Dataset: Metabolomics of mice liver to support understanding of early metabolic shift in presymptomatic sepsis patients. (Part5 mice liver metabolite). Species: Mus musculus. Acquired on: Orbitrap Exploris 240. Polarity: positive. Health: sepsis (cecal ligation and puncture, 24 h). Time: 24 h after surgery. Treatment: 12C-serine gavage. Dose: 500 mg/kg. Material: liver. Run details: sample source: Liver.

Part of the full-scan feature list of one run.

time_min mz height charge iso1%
7.01 767.703 3.7e5 - -
7.01 904.107 2.9e5 - -
7.01 765.248 2.9e5 - -
7.01 197.078 2.9e5 - -
7.01 904.016 2.5e5 - -
7.01 828.517 2.5e5 3 217
7.01 195.099 2.4e5 - -
7.01 765.323 2.4e5 - -
7.01 665.374 2.1e5 - -
7.01 87.080 1.3e5 - -
7.01 140.107 1.3e5 - -
7.01 753.903 1.2e5 - -
7.01 245.100 1.1e5 - -
7.02 227.212 6.4e5 - -
7.02 783.685 5.2e5 2 52
7.02 780.176 4.2e5 - -
7.02 627.150 3.3e5 - -
7.02 783.434 3.0e5 2 149
7.02 780.049 3.0e5 - -
7.02 626.949 2.2e5 - -
7.02 627.550 2.2e5 - -
7.02 765.401 2.1e5 - -
7.02 779.928 1.6e5 - -
7.02 111.080 8.2e4 - -
7.03 762.414 6.2e5 3 111
7.03 563.809 5.5e5 - -
7.03 641.586 3.3e5 - -
7.03 649.570 2.8e5 - -
7.03 212.176 2.7e5 - -
7.03 780.427 2.6e5 - -
7.03 116.107 1.4e5 - -
7.03 133.086 1.1e5 - -
7.04 445.288 9.0e5 2 41
7.04 529.330 8.7e5 2 64
7.04 509.074 6.3e5 - -
7.04 662.824 4.2e5 - -
7.04 629.953 4.2e5 - -
7.04 509.274 3.7e5 - -
7.04 787.188 3.3e5 2 52
7.04 778.765 3.2e5 - -
7.04 641.837 3.0e5 - -
7.04 786.939 2.8e5 2 99
7.04 630.153 2.8e5 - -
7.04 855.446 2.2e5 - -
7.05 203.121 6.4e5 - -
7.05 592.836 3.4e5 - -
7.05 213.110 3.0e5 - -
7.05 552.301 2.2e5 - -
7.05 69.070 2.2e5 - -
7.05 141.091 2.2e5 - -
7.05 158.118 2.0e5 - -
7.05 630.353 1.7e5 - -
7.06 707.387 8.0e5 2 98
7.06 467.301 7.8e5 2 57
7.06 943.851 1.7e5 - -
7.08 707.637 9.5e5 2 53
7.08 376.226 7.8e5 - -
7.08 453.344 3.7e5 - -
7.08 325.222 2.9e5 - -
7.08 449.276 2.2e5 - -
7.08 785.412 1.7e5 - -
7.08 735.406 1.5e5 - -
7.09 489.315 9.7e5 - -
7.09 846.066 9.2e5 - -
7.09 658.791 6.5e5 - -
7.09 769.061 6.2e5 - -
7.09 769.426 5.8e5 - -
7.09 770.426 5.7e5 - -
7.09 845.766 5.6e5 2 113
7.09 616.388 5.4e5 3 92
7.09 840.244 5.1e5 2 69
7.09 705.140 5.0e5 - -
7.09 679.132 4.9e5 - -
7.09 678.880 4.8e5 - -
7.09 770.699 3.9e5 - -
7.09 846.568 3.4e5 1 78
7.09 939.852 3.3e5 - -
7.09 769.518 3.1e5 - -
7.09 705.308 2.8e5 - -
7.09 705.222 2.8e5 - -
7.09 828.232 2.7e5 - -
7.09 846.463 2.7e5 - -
7.09 939.739 2.7e5 - -
7.09 939.625 2.5e5 3 142
7.09 839.995 2.4e5 - -
7.09 856.119 2.1e5 3 186
7.09 398.208 1.9e5 - -
7.09 689.375 1.8e5 - -
7.09 123.080 1.8e5 - -
7.09 823.434 1.4e5 2 94
7.09 181.122 1.3e5 - -
7.09 118.979 1.1e5 - -
7.10 769.243 9.2e5 1 32
7.10 770.517 8.8e5 - -
7.10 769.152 8.4e5 - -
7.10 846.167 7.9e5 - -
7.10 769.335 7.7e5 1 77
7.10 845.867 6.9e5 - -
7.10 770.608 4.5e5 - -
7.10 768.969 4.4e5 - -
